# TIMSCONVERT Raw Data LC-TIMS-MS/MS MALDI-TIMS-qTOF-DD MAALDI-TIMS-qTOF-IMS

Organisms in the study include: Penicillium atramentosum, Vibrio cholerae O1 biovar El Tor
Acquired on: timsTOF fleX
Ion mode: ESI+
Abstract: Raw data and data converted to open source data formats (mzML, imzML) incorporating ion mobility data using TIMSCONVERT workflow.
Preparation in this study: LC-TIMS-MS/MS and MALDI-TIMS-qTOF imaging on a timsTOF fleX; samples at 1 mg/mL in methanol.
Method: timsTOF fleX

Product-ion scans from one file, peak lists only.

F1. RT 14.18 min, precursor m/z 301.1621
301.1607 (999), 301.1634 (456), 301.1662 (247), 197.1179 (229), 235.0328 (150)

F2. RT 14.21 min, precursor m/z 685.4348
685.4350 (999), 685.4391 (647), 685.4433 (496), 685.4268 (183), 641.6171 (21), 596.5299 (19), 483.3713 (16), 683.5250 (8)

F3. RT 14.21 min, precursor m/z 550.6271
550.6314 (999), 550.6277 (489), 550.6351 (382), 99.1167 (49)

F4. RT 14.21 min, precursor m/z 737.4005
737.4093 (999), 737.3964 (768), 737.4008 (542), 173.1164 (275), 130.0238 (270), 156.0777 (270), 735.4709 (237), 199.0952 (220), 95.0483 (204), 141.0565 (198), 473.2073 (160), 735.4495 (154), 651.3122 (151), 603.3383 (149), 173.1185 (135), 669.4233 (107), 700.3389 (96), 537.1176 (80), 697.2268 (80)

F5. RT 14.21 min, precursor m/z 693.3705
693.3766 (999), 125.0556 (182), 609.3386 (180), 142.0643 (117), 623.4388 (111), 334.0808 (107), 610.3453 (107), 691.4264 (91), 691.3599 (79), 171.0662 (73), 112.0089 (61)

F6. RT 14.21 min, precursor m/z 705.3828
705.3831 (999), 698.4625 (122), 703.3993 (105), 703.2736 (97), 135.0393 (77), 635.4078 (65), 625.1801 (20)

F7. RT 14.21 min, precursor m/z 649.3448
649.3416 (999), 581.3666 (500), 513.3360 (377), 573.2261 (221)

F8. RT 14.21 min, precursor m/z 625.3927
625.3934 (999), 625.3855 (256), 623.3756 (100), 105.0687 (92), 611.3101 (61), 384.2838 (53), 482.2879 (53), 580.2621 (53), 623.4308 (53), 130.1608 (47), 581.3133 (46), 133.0888 (46), 611.3647 (44), 121.0658 (43), 559.2567 (39), 559.2941 (11), 609.3386 (9)

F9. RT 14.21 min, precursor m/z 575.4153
575.4151 (999), 575.4189 (162), 559.3875 (158), 233.1904 (118), 121.0640 (111), 561.3889 (108), 133.0851 (107), 516.3623 (95), 559.3763 (95), 439.1544 (89), 559.3801 (80), 573.4380 (73), 321.2464 (71), 277.2218 (70), 133.0870 (59), 376.1460 (52), 573.3964 (45), 118.0798 (43), 147.0823 (37), 309.1938 (28), 559.3838 (24), 559.6454 (24)

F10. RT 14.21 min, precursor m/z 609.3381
609.3424 (999), 609.3386 (581), 107.9652 (15), 607.3274 (15), 605.9067 (5)

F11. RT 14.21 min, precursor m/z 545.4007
545.4006 (999), 545.4079 (459), 102.0918 (321), 545.4042 (278), 199.1822 (240), 403.2381 (203), 408.3441 (169), 543.3874 (169), 529.3813 (162), 529.3777 (109), 344.2021 (72), 526.4114 (66), 387.1266 (31)

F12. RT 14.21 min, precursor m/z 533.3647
533.3702 (999), 533.3665 (512), 533.3629 (453), 342.1441 (138), 101.0708 (125), 476.2683 (57)

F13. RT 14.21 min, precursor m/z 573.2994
573.3056 (999), 573.2980 (382), 573.3018 (293), 112.0524 (92), 437.2094 (89), 216.0999 (58), 504.2999 (57), 571.3095 (55), 446.2231 (52), 130.0346 (50), 242.9281 (49), 503.2890 (47), 123.9412 (44), 112.0507 (41), 422.2394 (41), 185.1213 (39), 438.2277 (29), 571.2906 (20), 376.3729 (10), 349.8452 (9)

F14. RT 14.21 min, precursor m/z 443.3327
443.3336 (999), 399.2497 (235), 285.1847 (172), 199.0685 (142), 427.3169 (130), 400.2575 (124), 299.1593 (87), 101.0962 (84), 315.1829 (52)

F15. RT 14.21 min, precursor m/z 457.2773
457.2832 (999), 457.2765 (577), 102.0662 (137), 423.1783 (98), 416.1245 (88), 337.1408 (52)

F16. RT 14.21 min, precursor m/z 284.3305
284.3340 (999), 284.3313 (848), 284.3367 (349), 284.3287 (239), 284.2940 (15), 284.1528 (6)

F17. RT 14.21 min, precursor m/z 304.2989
304.3034 (999), 212.2402 (130), 213.2474 (32), 135.1054 (14)

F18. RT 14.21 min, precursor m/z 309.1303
309.1327 (999), 309.1299 (695), 309.1272 (229), 220.1820 (121)

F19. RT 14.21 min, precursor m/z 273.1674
273.1690 (999), 273.1664 (164), 231.0597 (70)

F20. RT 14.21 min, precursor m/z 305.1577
305.1585 (999), 305.1613 (767), 305.1558 (217), 134.9236 (78), 233.0432 (64), 265.1092 (61), 289.1264 (57), 293.0330 (56), 170.9670 (44), 238.9544 (40), 155.0666 (39)

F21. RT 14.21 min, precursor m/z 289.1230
289.1264 (999), 289.1237 (421), 100.9707 (227), 228.9698 (41)

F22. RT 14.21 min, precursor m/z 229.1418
229.1444 (999), 229.1420 (402), 229.1468 (363), 229.1492 (169), 229.0678 (23)

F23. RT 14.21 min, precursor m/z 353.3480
97.1022 (999), 141.0734 (909), 310.3620 (880), 225.2025 (835), 255.2477 (581)

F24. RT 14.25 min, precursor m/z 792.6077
130.1608 (999), 792.6125 (75), 131.1633 (60), 128.1440 (45), 129.1496 (24), 129.0993 (21), 128.1082 (17), 151.1500 (15), 133.0851 (15), 155.1768 (14), 131.1579 (13), 349.2396 (13), 389.1409 (13), 164.9238 (12), 128.1512 (11), 604.4761 (11), 663.4509 (11), 200.2407 (11)

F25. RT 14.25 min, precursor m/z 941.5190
941.5278 (999), 117.0945 (188), 939.5796 (112), 939.6522 (58), 225.1480 (22)

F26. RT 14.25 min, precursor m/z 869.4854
869.4854 (999), 869.4807 (618), 869.4901 (426), 869.4947 (426), 869.4761 (372), 864.5298 (196), 105.0703 (194), 865.5338 (186), 105.0687 (180), 589.1310 (159), 444.8788 (148), 199.1331 (127), 434.2538 (123), 220.0296 (121), 106.0738 (113), 862.5191 (113), 703.4789 (107), 739.4104 (96), 336.9522 (90), 213.1966 (88), 742.4128 (84), 784.4874 (71)

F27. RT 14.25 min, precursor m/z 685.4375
685.4391 (999), 669.6442 (280), 388.3837 (276), 683.6448 (142)

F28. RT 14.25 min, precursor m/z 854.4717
854.4765 (999), 854.4673 (469), 509.0699 (242), 852.4636 (169), 687.3685 (144), 719.0724 (131), 753.3333 (131), 563.3713 (114), 653.3221 (81), 436.8592 (28)

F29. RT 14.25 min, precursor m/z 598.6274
598.6314 (999), 506.5736 (185), 254.2917 (158)

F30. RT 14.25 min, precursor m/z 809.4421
809.4514 (999), 807.4698 (95), 673.4403 (85), 243.9439 (80), 580.3269 (61), 184.1078 (56), 640.0809 (52), 807.4384 (46), 674.4577 (33), 769.3354 (13), 411.8514 (12)

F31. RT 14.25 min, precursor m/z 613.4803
613.4804 (999), 613.4765 (442), 613.4843 (286), 133.0888 (260), 326.2706 (180), 613.4883 (172), 213.1990 (164), 613.4726 (154), 477.4312 (143), 510.4186 (117), 578.4288 (29), 496.2765 (26)

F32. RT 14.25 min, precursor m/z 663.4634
663.4631 (999), 663.4713 (432), 661.4905 (397), 661.4539 (327), 661.4865 (271), 145.1244 (268), 147.0804 (261), 530.2907 (223), 663.4591 (216), 131.0765 (205), 118.0798 (188), 661.4946 (185), 289.9896 (174), 661.4986 (153), 595.4189 (150), 528.2766 (143), 96.0198 (118), 649.5349 (115), 597.3060 (101), 647.4343 (101), 661.5189 (84), 661.5027 (80)

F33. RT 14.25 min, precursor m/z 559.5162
559.5221 (999), 559.5146 (482), 559.2978 (115), 559.3726 (48), 558.5058 (37), 559.2194 (16)

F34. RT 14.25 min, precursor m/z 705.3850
705.3831 (999), 705.3873 (620), 705.3789 (347), 705.3747 (210), 705.3915 (198), 677.3500 (96), 701.4267 (90), 297.0829 (89), 695.3795 (80), 703.3867 (77), 213.1159 (67), 121.0693 (63), 502.3039 (62), 578.1970 (61), 703.4077 (59), 684.4135 (58), 694.3798 (58), 693.3516 (57), 703.3825 (57), 693.4182 (52), 404.2097 (50), 688.5125 (43)

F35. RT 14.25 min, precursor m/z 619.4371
619.4403 (999), 211.1366 (503), 603.4043 (488), 603.4160 (442), 165.0943 (404), 619.4363 (336), 209.1184 (328), 617.4479 (252), 619.4442 (214)

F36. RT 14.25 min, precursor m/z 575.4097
575.4151 (999), 447.2618 (266), 371.1639 (248), 475.2446 (241), 278.2251 (212), 573.3624 (205)

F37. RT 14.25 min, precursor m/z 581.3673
581.3704 (999), 107.9701 (51), 512.1766 (46), 579.3946 (46), 105.0331 (43), 579.3452 (41), 186.0879 (38), 579.4022 (35), 504.1331 (33), 515.2461 (29), 480.2114 (25), 463.2398 (18), 567.3391 (18)

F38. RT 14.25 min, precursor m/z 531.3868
531.3867 (999), 531.3903 (454), 515.3573 (273), 515.3609 (202), 531.3830 (192), 531.3939 (185), 121.0693 (153), 121.0658 (146), 531.3793 (127), 359.2088 (118), 303.2320 (103), 147.0842 (102), 130.1662 (98), 133.0870 (87), 100.1151 (83), 118.1262 (83), 289.0378 (82), 403.2349 (77), 516.3658 (74), 529.4105 (73), 265.1684 (70), 119.1296 (66)

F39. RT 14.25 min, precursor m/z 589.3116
589.3151 (999), 589.3189 (807), 142.0624 (620), 589.3113 (334), 245.1325 (234), 171.0641 (215), 589.3074 (192), 455.3389 (158), 111.0843 (153), 112.0507 (145), 171.0662 (143), 98.0357 (141), 112.0490 (141), 113.0550 (141), 127.0498 (141), 126.0685 (138), 199.1376 (130), 553.3231 (117), 125.0626 (115), 423.2401 (113), 587.3564 (94), 553.2785 (53)

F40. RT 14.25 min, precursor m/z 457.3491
457.3542 (999), 457.3508 (641), 457.3474 (223), 388.1346 (114), 441.3196 (103), 97.1022 (97), 315.1801 (97), 441.3295 (65), 299.2058 (63), 130.1590 (53), 411.3128 (50)

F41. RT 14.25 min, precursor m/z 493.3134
493.3132 (999), 493.3167 (638), 493.3202 (206), 493.3097 (132), 127.0391 (104), 273.1481 (80)

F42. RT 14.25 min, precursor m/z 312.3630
312.3641 (999), 312.3669 (963), 312.3613 (582), 312.3725 (153), 312.2915 (21)

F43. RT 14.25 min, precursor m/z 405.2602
405.2652 (999), 405.2588 (576), 405.2620 (232), 339.1575 (168), 133.0924 (94), 339.1662 (93), 98.0372 (50)

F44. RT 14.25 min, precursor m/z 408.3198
408.3249 (999), 408.3217 (283), 408.3185 (274), 108.0818 (153), 211.1825 (126), 211.1871 (108), 198.1732 (101), 109.0995 (99), 197.1645 (97), 198.1509 (93), 105.0719 (83), 137.1353 (77), 110.1071 (75), 198.1487 (71), 199.1510 (71), 111.0943 (66), 198.1665 (64), 112.1042 (62), 199.1554 (57), 274.1388 (57), 109.1078 (54), 385.0431 (54)

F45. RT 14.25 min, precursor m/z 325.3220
325.3208 (999), 325.3179 (329), 325.3236 (253), 102.1285 (132), 308.2997 (112), 226.2519 (84), 310.3119 (20)

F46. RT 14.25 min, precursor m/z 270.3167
270.3191 (999), 270.3165 (204), 186.2238 (8), 186.2259 (8)

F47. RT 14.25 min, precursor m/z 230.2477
230.2509 (999), 230.2485 (375), 212.2332 (83), 114.1295 (82), 212.2402 (12)

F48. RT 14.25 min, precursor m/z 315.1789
315.1773 (999), 315.1801 (347), 259.1175 (188), 98.9626 (132), 189.0160 (25)

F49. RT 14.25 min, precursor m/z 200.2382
200.2407 (999), 200.2385 (808), 116.1439 (82), 116.1456 (42), 117.1492 (10), 114.1295 (8)

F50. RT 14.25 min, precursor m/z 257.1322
257.1321 (999), 257.1346 (978), 211.1802 (454), 126.0401 (370), 197.1179 (259), 194.1275 (243), 152.1211 (233)

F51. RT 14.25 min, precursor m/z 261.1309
261.1335 (999), 261.1360 (951), 261.1309 (193), 261.1565 (52)

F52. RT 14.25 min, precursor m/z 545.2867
545.2899 (999), 422.2394 (885), 98.0357 (873), 177.1126 (645), 409.2163 (443), 545.2861 (443), 545.2935 (443), 216.0999 (342)

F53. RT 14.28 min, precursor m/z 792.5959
130.1608 (999), 131.1652 (74), 792.5947 (70), 128.1440 (56), 200.2385 (40), 118.1210 (34), 131.1615 (34), 361.2362 (32), 129.1029 (29), 130.0977 (28), 121.1023 (22), 412.2171 (21), 788.2186 (21), 181.0523 (18), 790.5984 (15), 241.2168 (13), 691.5137 (11)

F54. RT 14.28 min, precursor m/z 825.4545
825.4545 (999), 549.2195 (125), 823.4716 (67), 757.4725 (44)

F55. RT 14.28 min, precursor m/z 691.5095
691.5137 (999), 691.5095 (648), 691.5178 (234), 691.5053 (202), 169.0508 (114), 111.1192 (86), 131.1652 (83), 167.0371 (80), 113.1356 (75), 689.4955 (67), 622.4685 (51), 650.4413 (51), 201.2438 (41), 688.1890 (25), 689.5163 (13), 110.9893 (12), 603.5052 (12)

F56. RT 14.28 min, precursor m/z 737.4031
737.3964 (999), 737.4136 (600), 737.4050 (541), 737.4093 (491), 737.3922 (351), 737.4008 (348), 103.0649 (236), 734.4385 (205), 156.0738 (174), 127.0391 (154), 672.3745 (143), 487.0715 (138), 112.0524 (129), 667.4540 (129), 735.4881 (95), 142.0568 (73), 735.4324 (62)

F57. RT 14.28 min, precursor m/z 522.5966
522.6005 (999), 522.2249 (13), 522.4849 (13), 522.3295 (12)

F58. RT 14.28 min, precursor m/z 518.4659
518.4723 (999), 518.4687 (860), 516.4520 (98), 134.1025 (83), 130.1608 (79), 198.1531 (78), 222.2268 (78), 211.1848 (77), 98.0623 (73), 95.0853 (67), 211.1871 (57), 107.0836 (55), 198.1509 (46), 459.3029 (45), 199.1554 (44), 516.4485 (33), 516.7681 (10)

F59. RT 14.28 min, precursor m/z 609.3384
609.3424 (999), 609.3386 (473), 609.3463 (291), 609.3737 (14), 608.2936 (6), 609.2957 (6)

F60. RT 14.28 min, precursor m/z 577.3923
577.3917 (999), 577.3955 (797), 577.3879 (220), 133.0888 (67), 456.1688 (57), 163.1125 (54), 365.1362 (51), 575.4113 (43), 201.2438 (43), 429.2988 (37), 122.0257 (31), 447.2618 (20), 575.2900 (20), 149.1324 (19), 575.3658 (19)
